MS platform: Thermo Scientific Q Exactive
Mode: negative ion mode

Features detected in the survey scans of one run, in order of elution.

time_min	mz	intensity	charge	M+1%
9.52	254.089	9.8e4	-	-
9.52	97.048	3.4e5	-	-
9.52	154.014	1.7e5	-	-
9.52	215.014	1.2e5	-	-
9.52	286.977	9.5e4	-	-
9.53	100.022	2.1e5	-	-
9.53	170.009	1.7e5	-	-
9.53	373.172	1.6e5	-	-
9.53	110.024	1.3e5	-	-
9.53	71.013	1.0e5	-	-
9.54	101.060	3.6e5	-	-
9.54	139.982	1.7e5	-	-
9.54	227.201	1.1e5	-	-
9.54	396.017	1.1e5	-	-
9.54	418.000	1.1e5	-	-
9.55	102.027	2.0e5	-	-
9.56	283.163	6.9e5	-	-
9.56	131.042	3.6e5	-	-
9.56	144.958	2.4e5	-	-
9.56	175.001	1.0e5	-	-
9.56	121.014	1.3e5	-	-
9.56	129.019	1.1e5	-	-
9.56	228.064	1.0e5	-	-
9.57	521.032	2.1e5	-	-
9.57	132.087	1.3e5	-	-
9.57	157.086	1.1e5	-	-
9.57	71.013	9.2e4	-	-
9.58	103.040	1.6e5	-	-
9.58	221.154	1.1e5	-	-
9.58	124.050	7.1e5	-	-
9.58	268.122	5.2e5	1	12
9.58	646.046	1.2e5	-	-
9.58	227.078	1.1e5	-	-
9.59	120.016	1.7e5	-	-
9.59	100.040	9.9e4	-	-
9.60	343.053	6.0e5	-	-
9.60	250.111	2.4e5	-	-
9.60	119.976	2.3e5	-	-
9.62	236.105	1.5e5	-	-
9.62	751.075	9.3e4	-	-
9.63	132.093	6.7e5	-	-
9.63	221.989	6.1e5	-	-
9.63	277.083	5.8e5	1	13
9.63	749.079	2.8e5	-	-
9.63	145.070	2.2e5	-	-
9.63	265.074	2.0e5	-	-
9.63	100.022	1.9e5	-	-
9.63	122.025	1.2e5	-	-
9.63	180.037	1.1e5	-	-
9.64	143.107	3.5e5	-	-
9.64	106.041	1.9e5	-	-
9.64	267.090	1.4e5	-	-
9.64	208.028	1.3e5	-	-
9.64	71.013	1.1e5	-	-
9.64	80.965	1.1e5	-	-
9.64	131.071	9.5e4	-	-
9.64	75.008	6.1e5	-	-
9.64	106.981	4.2e5	-	-
9.64	117.019	3.9e5	-	-
9.64	129.056	3.1e5	-	-
9.64	81.953	2.5e5	-	-
9.64	252.018	2.0e5	-	-
9.64	125.957	9.7e4	-	-
9.65	150.022	4.3e5	-	-
9.65	624.065	4.2e5	-	-
9.65	374.036	1.9e5	-	-
9.65	468.068	1.9e5	1	15
9.65	113.060	1.4e5	-	-
9.65	120.020	1.1e5	-	-
9.65	272.999	1.1e5	-	-
9.66	128.071	2.9e5	-	-
9.66	626.062	1.1e5	-	-
9.66	125.958	9.1e4	-	-
9.66	125.004	6.1e5	-	-
9.66	129.092	2.1e5	-	-
9.66	145.070	1.9e5	-	-
9.66	133.094	1.0e5	-	-
9.67	140.088	1.0e5	-	-
9.67	206.010	2.8e5	-	-
9.67	874.093	1.6e5	1	46
9.67	407.098	9.5e4	-	-
9.68	123.961	3.0e5	1	11
9.69	87.045	2.5e5	-	-
9.69	100.022	1.8e5	-	-
9.69	183.012	1.0e5	-	-
9.69	144.958	2.6e5	-	-
9.69	646.046	1.2e5	-	-
9.70	118.041	1.2e5	-	-
9.70	122.025	1.1e5	-	-
9.71	119.976	7.5e5	-	-
9.71	110.024	1.0e5	-	-
9.72	106.041	9.3e4	-	-
9.74	426.012	2.1e5	-	-
9.74	232.068	1.4e5	-	-
9.74	362.102	3.2e5	-	-
9.74	101.060	3.1e5	-	-
9.75	139.982	1.0e5	-	-
9.75	71.013	9.7e4	-	-
9.75	86.024	9.5e4	-	-
9.76	131.043	1.9e5	-	-
9.77	164.057	1.1e5	-	-
9.78	89.024	6.8e5	-	-
9.78	73.029	5.9e5	1	6
9.78	99.008	2.1e5	-	-
9.78	122.975	2.7e5	-	-
9.78	336.060	1.1e5	-	-
9.79	130.137	2.8e5	-	-
9.79	100.022	1.5e5	-	-
9.79	102.027	2.4e5	-	-
9.80	244.917	1.0e5	-	-
9.81	148.024	1.4e5	-	-
9.81	253.086	9.2e4	-	-
9.82	245.164	1.5e5	-	-
9.82	115.040	3.7e5	-	-
9.82	392.039	3.5e5	-	-
9.82	147.018	2.3e5	-	-
9.83	370.057	3.2e5	-	-
9.83	220.028	2.4e5	-	-
9.83	491.092	2.7e5	-	-
9.83	245.168	1.4e5	-	-
9.83	152.995	1.0e5	-	-
9.84	145.071	2.6e5	-	-
9.85	101.060	2.9e5	-	-
9.85	144.958	2.9e5	-	-
9.86	513.074	1.1e5	-	-
9.86	413.046	9.2e4	-	-
9.87	327.046	9.7e4	-	-
9.87	100.040	9.5e4	-	-
9.87	106.041	1.3e5	-	-
9.89	87.045	2.4e5	-	-
9.89	330.020	1.3e5	-	-
9.90	131.034	4.2e5	-	-
9.90	148.024	1.0e5	-	-
9.91	71.013	1.0e5	-	-
9.91	102.027	2.1e5	-	-
9.92	171.139	2.6e5	-	-
9.93	101.060	3.1e5	-	-
9.93	269.002	2.3e5	-	-
9.95	145.071	1.9e5	-	-
9.95	144.959	2.2e5	-	-
9.95	76.970	1.6e5	-	-
9.96	229.991	4.0e5	1	7
9.96	117.019	4.0e5	-	-
9.97	101.060	3.0e5	-	-
9.97	124.052	1.6e5	-	-
9.97	148.024	9.3e4	-	-
9.99	292.010	2.4e5	-	-
9.99	166.996	1.9e5	-	-
9.99	313.992	1.0e5	-	-
10.00	131.043	1.5e5	-	-
10.01	220.082	1.2e5	-	-
10.04	101.060	3.0e5	-	-
10.04	106.041	1.3e5	-	-
10.04	144.959	9.6e4	-	-
10.05	282.084	6.0e5	-	-
10.06	124.052	1.5e5	-	-
10.06	131.139	1.4e5	-	-
10.06	120.020	9.2e4	-	-
10.08	418.000	9.9e4	-	-
10.08	115.040	3.4e5	-	-
10.08	235.953	1.4e5	-	-
10.10	76.970	1.5e5	-	-
10.11	209.949	1.0e5	-	-
10.13	123.963	1.9e5	-	-
10.13	179.988	1.1e5	-	-
10.14	105.989	4.6e5	-	-
10.14	181.966	1.4e5	-	-
10.14	124.984	1.3e5	-	-
10.15	124.051	1.9e5	-	-
10.15	170.079	1.1e5	-	-
10.15	106.041	9.1e4	-	-
10.16	87.020	1.5e5	-	-
10.18	73.029	5.5e5	-	-
10.18	198.061	2.8e5	-	-
10.18	76.970	1.8e5	-	-
10.18	254.015	1.7e5	-	-
10.18	356.171	1.4e5	-	-
10.19	130.137	3.1e5	-	-
10.19	101.060	3.0e5	-	-
10.19	289.098	1.5e5	-	-
10.19	180.143	9.5e4	-	-
10.20	148.101	1.1e5	-	-
10.23	87.020	2.1e5	-	-
10.23	200.067	1.7e5	-	-
10.24	115.004	3.9e5	-	-
10.24	283.078	3.5e5	-	-
10.24	131.071	9.8e4	-	-
10.25	247.166	4.4e5	-	-
10.25	258.055	1.2e5	-	-
10.26	76.970	1.2e5	-	-
10.27	163.040	1.5e5	-	-
10.28	101.060	2.9e5	-	-
10.30	71.013	1.4e5	-	-
10.30	76.970	1.2e5	-	-
10.31	124.052	1.7e5	-	-
10.31	180.144	1.1e5	-	-
10.32	196.054	9.4e4	-	-
10.33	101.060	2.6e5	-	-
10.33	123.963	1.9e5	-	-
10.33	147.986	1.1e5	-	-
10.33	179.989	1.1e5	-	-
10.35	71.013	2.5e5	-	-
10.35	112.985	1.2e5	-	-
10.36	290.088	9.3e4	-	-
10.36	180.142	9.6e4	-	-
10.38	147.987	1.2e5	-	-
10.38	179.990	1.0e5	-	-
10.39	348.086	6.0e5	-	-
10.39	124.052	1.7e5	-	-
10.39	148.102	1.3e5	-	-
10.40	101.060	2.7e5	-	-
10.43	123.962	1.3e5	-	-
10.43	150.039	4.7e5	-	-
10.46	71.013	3.6e5	-	-
10.47	161.045	4.6e5	1	8
10.47	123.963	1.6e5	-	-
10.47	179.988	1.1e5	-	-
10.49	124.051	1.6e5	-	-
10.49	180.142	1.1e5	-	-
10.50	130.041	4.9e5	1	6
10.51	230.046	1.7e5	-	-
10.51	124.984	1.4e5	-	-
10.54	130.135	4.7e5	-	-
10.54	148.101	1.2e5	-	-
10.56	124.051	1.7e5	-	-
10.58	179.990	1.1e5	-	-
10.58	147.987	1.1e5	-	-
10.59	101.061	2.8e5	-	-
10.61	87.020	2.7e5	-	-
10.61	130.041	3.2e5	1	5
10.62	130.135	3.4e5	-	-
10.63	130.039	3.3e5	1	5
10.70	130.133	1.7e5	-	-
10.70	123.963	1.6e5	-	-
10.74	124.051	1.7e5	-	-
10.78	123.962	1.4e5	-	-
10.78	116.031	2.3e5	-	-
10.78	130.039	2.2e5	-	-
10.78	179.988	1.0e5	-	-
10.81	177.096	2.7e5	-	-
10.81	102.056	1.7e5	-	-
10.83	241.086	1.6e5	-	-
10.84	297.145	2.3e5	1	17
10.84	124.052	1.7e5	-	-
10.85	179.067	1.2e5	-	-
10.85	160.061	1.0e5	-	-
10.86	537.664	1.2e5	-	-
10.88	116.112	2.6e5	-	-
10.88	180.144	1.0e5	-	-
10.91	116.111	2.9e5	-	-
10.93	130.134	1.6e5	-	-
10.93	180.142	1.2e5	-	-
10.97	130.040	1.7e5	-	-
10.98	116.031	3.7e5	-	-
10.99	116.112	3.5e5	-	-
11.00	116.110	2.5e5	-	-
11.01	209.949	2.2e5	-	-
11.04	124.052	1.6e5	-	-
11.05	525.664	2.0e5	-	-
11.06	180.143	1.9e5	-	-
11.06	154.947	1.2e5	-	-
11.08	202.048	1.3e5	-	-
11.08	383.122	1.0e5	-	-
11.08	235.953	2.8e5	-	-
11.08	278.000	2.5e5	-	-
11.08	265.044	1.6e5	-	-
11.09	123.962	2.1e5	-	-
11.09	179.988	1.9e5	-	-
11.12	196.025	1.3e5	-	-
11.13	254.106	5.3e5	1	9
11.13	199.055	2.4e5	-	-
11.13	119.050	1.7e5	-	-
11.13	116.112	5.1e5	-	-
11.13	236.096	2.7e5	1	10
11.13	327.063	2.3e5	-	-
11.13	172.957	2.2e5	-	-
11.14	116.031	5.2e5	-	-
11.14	224.165	3.9e5	1	16
11.14	262.069	3.5e5	1	12
11.14	212.059	2.5e5	-	-
11.14	163.040	2.2e5	1	12
11.14	200.023	2.1e5	-	-
11.14	196.994	1.5e5	-	-
11.15	116.111	5.4e5	-	-
11.15	93.034	1.4e5	-	-
11.15	123.989	1.1e5	-	-
11.15	215.014	1.0e5	-	-
11.15	148.040	1.3e5	-	-
11.16	222.015	1.6e5	-	-
11.16	168.066	1.0e5	-	-
11.17	124.051	2.2e5	-	-
11.20	116.032	4.9e5	-	-
11.20	124.052	1.9e5	-	-
11.20	123.964	1.8e5	-	-
11.20	180.145	1.8e5	-	-
11.20	179.990	1.7e5	-	-
11.20	130.135	1.2e5	-	-
11.20	130.041	1.2e5	-	-
11.20	322.078	1.0e5	-	-
11.20	140.964	9.3e4	-	-
11.22	225.015	6.1e5	-	-
11.24	210.015	1.0e5	-	-
11.24	116.031	4.4e5	-	-
11.27	124.051	1.8e5	-	-
11.27	180.143	1.8e5	-	-
11.27	130.134	1.2e5	-	-
11.28	116.112	4.3e5	-	-
11.30	141.070	1.0e5	-	-
11.30	526.165	9.6e4	-	-
11.31	116.111	4.6e5	-	-
11.31	524.656	2.1e5	-	-
11.31	183.004	1.6e5	-	-
11.31	210.999	2.1e5	-	-
11.32	124.051	2.0e5	-	-
11.33	124.984	6.1e5	-	-
11.33	341.076	3.7e5	-	-
11.33	306.076	3.2e5	-	-
11.33	187.003	3.0e5	-	-
11.33	184.032	2.8e5	-	-
11.33	279.057	1.7e5	-	-
11.33	246.051	1.5e5	-	-
11.34	123.963	2.1e5	-	-
11.34	179.989	1.5e5	-	-
11.34	140.963	1.1e5	-	-
11.35	343.073	1.4e5	-	-
11.35	130.040	1.2e5	-	-
11.35	513.664	1.0e5	-	-
11.35	525.157	9.4e4	-	-
11.36	403.095	2.0e5	-	-
11.37	116.031	5.2e5	-	-
11.37	492.132	2.6e5	-	-
11.39	116.111	4.6e5	-	-
11.39	124.050	2.0e5	-	-
11.39	180.142	1.1e5	-	-
11.39	130.133	9.6e4	-	-
11.40	123.963	2.2e5	-	-
11.41	179.990	1.1e5	-	-
11.42	501.664	1.3e5	-	-
11.42	514.672	1.1e5	-	-
11.43	124.050	2.1e5	-	-
11.43	141.069	9.4e4	-	-
11.43	179.988	1.1e5	-	-
11.45	116.112	6.3e5	-	-
11.45	124.051	2.7e5	-	-
11.45	141.070	1.1e5	-	-
11.45	130.135	1.0e5	-	-
11.45	180.144	1.0e5	-	-
11.45	116.033	2.5e5	-	-
11.50	116.032	5.4e5	1	6
11.51	116.112	6.9e5	1	6
11.51	140.964	1.2e5	-	-
11.51	141.071	9.9e4	-	-
11.51	130.135	9.5e4	-	-
11.51	418.000	1.1e5	-	-
11.52	209.949	1.6e5	-	-
11.52	130.040	1.0e5	-	-
11.52	124.052	3.4e5	-	-
11.53	156.990	5.1e5	-	-
11.53	203.029	9.6e4	-	-
11.54	283.028	1.1e5	-	-
11.54	396.005	9.9e4	-	-
11.54	116.111	7.9e5	-	-
11.54	123.962	3.4e5	-	-
11.54	135.045	2.0e5	-	-
11.56	198.074	6.3e5	-	-
11.56	258.083	3.7e5	1	15
11.56	122.033	1.8e5	-	-
11.56	356.171	1.3e5	1	22
11.57	115.040	4.2e5	-	-
11.58	352.121	2.6e5	-	-
11.58	290.102	1.5e5	-	-
11.58	145.025	1.3e5	-	-
11.58	88.004	9.6e4	-	-
11.59	106.041	1.7e5	-	-
11.59	384.087	9.7e4	-	-
11.60	185.021	7.5e5	1	5
11.60	196.061	7.1e5	1	11
11.60	350.109	2.3e5	1	16
11.60	515.101	1.3e5	-	-
11.60	259.057	1.2e5	-	-
11.60	158.020	1.1e5	-	-
11.61	148.007	1.5e5	-	-
11.61	298.160	1.4e5	-	-
11.61	261.028	1.3e5	-	-
11.61	99.006	1.2e5	-	-
11.61	231.098	7.2e5	1	13
11.61	105.019	2.9e5	-	-
11.61	144.030	2.6e5	-	-
11.62	361.075	1.1e5	-	-
11.62	83.025	5.2e5	-	-
11.62	116.035	3.6e5	-	-
11.62	196.072	3.3e5	-	-
11.63	92.034	4.5e5	-	-
11.63	266.018	1.9e5	1	10
11.63	126.019	1.3e5	-	-
11.63	362.105	5.3e5	1	13
11.63	206.010	3.4e5	-	-
11.63	81.953	2.3e5	-	-
11.63	119.035	2.1e5	-	-
11.63	462.058	1.9e5	-	-
